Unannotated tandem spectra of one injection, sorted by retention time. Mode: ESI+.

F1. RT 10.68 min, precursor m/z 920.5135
**> 50 %** 920.5096
**5–20 %** 733.1730 / 888.5892 / 890.7377 / 904.5836 / 905.2036 / 911.4712 / 914.3283 / 916.1337 / 916.6560 / 917.5274 / 917.6278 / 918.4543 / 918.9361

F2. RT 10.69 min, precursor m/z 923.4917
**> 50 %** 792.2528 / 814.4381 / 815.5142 / 837.3793 / 879.6538 / 885.1483 / 894.7091 / 915.9922 / 919.0224 / 921.1554 / 921.5942 / 921.8211 / 921.8983 / 921.9692

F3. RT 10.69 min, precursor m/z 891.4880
**> 50 %** 891.4792
**5–20 %** 771.9523 / 886.6470 / 887.0560 / 888.0620 / 888.1885 / 888.6704 / 888.7841 / 888.9656 / 889.0966 / 889.6329 / 889.7379 / 889.9033 / 889.9769

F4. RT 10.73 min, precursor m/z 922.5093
**> 50 %** 922.5134
**5–20 %** 735.9285 / 835.2015 / 914.2357 / 917.3958 / 917.6232 / 919.6434 / 919.8081 / 920.2158 / 920.4292 / 920.5254 / 920.6516 / 920.7023 / 920.9159

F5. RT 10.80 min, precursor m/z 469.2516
**> 50 %** 469.2523
**≤ 5 %** 89.0589 / 133.0818 / 306.1600 / 461.2654

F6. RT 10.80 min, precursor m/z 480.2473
**> 50 %** 89.0603 / 205.1341 / 233.0655 / 277.0929 / 458.2279 / 458.7265 / 480.2496
**20–50 %** 131.1148 / 326.1515
**5–20 %** 145.0135 / 450.7417 / 458.7896 / 459.9149 / 463.1378

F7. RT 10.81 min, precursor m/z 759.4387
**> 50 %** 759.4374
**≤ 5 %** 622.7463 / 645.0499 / 648.5115 / 698.7585 / 736.1065 / 748.6107 / 748.9121 / 749.8284 / 755.7618 / 756.9324 / 757.1796 / 757.3997 / 757.9038

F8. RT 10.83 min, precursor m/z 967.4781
**> 50 %** 960.8118 / 964.7266 / 965.5340 / 965.7956 / 965.9365
**20–50 %** 880.2461 / 904.8508 / 912.6556 / 936.3829 / 959.0939 / 961.0196 / 962.3655 / 964.9745 / 965.4437

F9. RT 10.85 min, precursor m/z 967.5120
**> 50 %** 963.7604 / 963.9141 / 964.8699 / 964.9217 / 965.2638 / 965.8342 / 965.9343 / 966.0058
**20–50 %** 964.0436 / 964.5399 / 964.6360 / 964.7043 / 965.5651 / 965.7790

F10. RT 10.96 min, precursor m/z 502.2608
**> 50 %** 502.2566
**5–20 %** 89.0594 / 124.0837 / 133.0632 / 139.0741 / 175.0953 / 233.0721 / 414.7761 / 480.2440
**≤ 5 %** 133.0850 / 173.0959 / 177.1093 / 249.1551 / 458.2239

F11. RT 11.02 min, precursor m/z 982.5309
**> 50 %** 982.5302
**5–20 %** 979.2151 / 979.9507
**≤ 5 %** 736.4189 / 862.3016 / 898.6533 / 973.0466 / 978.3337 / 978.4537 / 979.1151 / 979.3843 / 979.8483 / 980.7125 / 980.8752

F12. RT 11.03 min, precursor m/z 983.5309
**> 50 %** 983.5309
**5–20 %** 794.6021 / 894.7340 / 921.6548 / 978.2059 / 978.8024 / 981.4678 / 981.5762
**≤ 5 %** 976.2513 / 977.3553 / 979.7755 / 980.4407 / 980.5538 / 981.2473

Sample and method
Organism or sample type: Mus musculus
Instrument: 6545 Q-TOF LC/MS
Preparation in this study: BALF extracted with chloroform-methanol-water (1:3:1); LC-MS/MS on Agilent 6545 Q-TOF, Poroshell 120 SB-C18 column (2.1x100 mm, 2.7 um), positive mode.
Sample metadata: health: ARDS model; extract: chloroform-methanol-water (1:3:1); latitude and longitude as deposited: 40.00 N, 83.02 W; material: bronchoalveolar lavage fluid; treatment: LPS ARDS plus IL4 engineered EVs
Title: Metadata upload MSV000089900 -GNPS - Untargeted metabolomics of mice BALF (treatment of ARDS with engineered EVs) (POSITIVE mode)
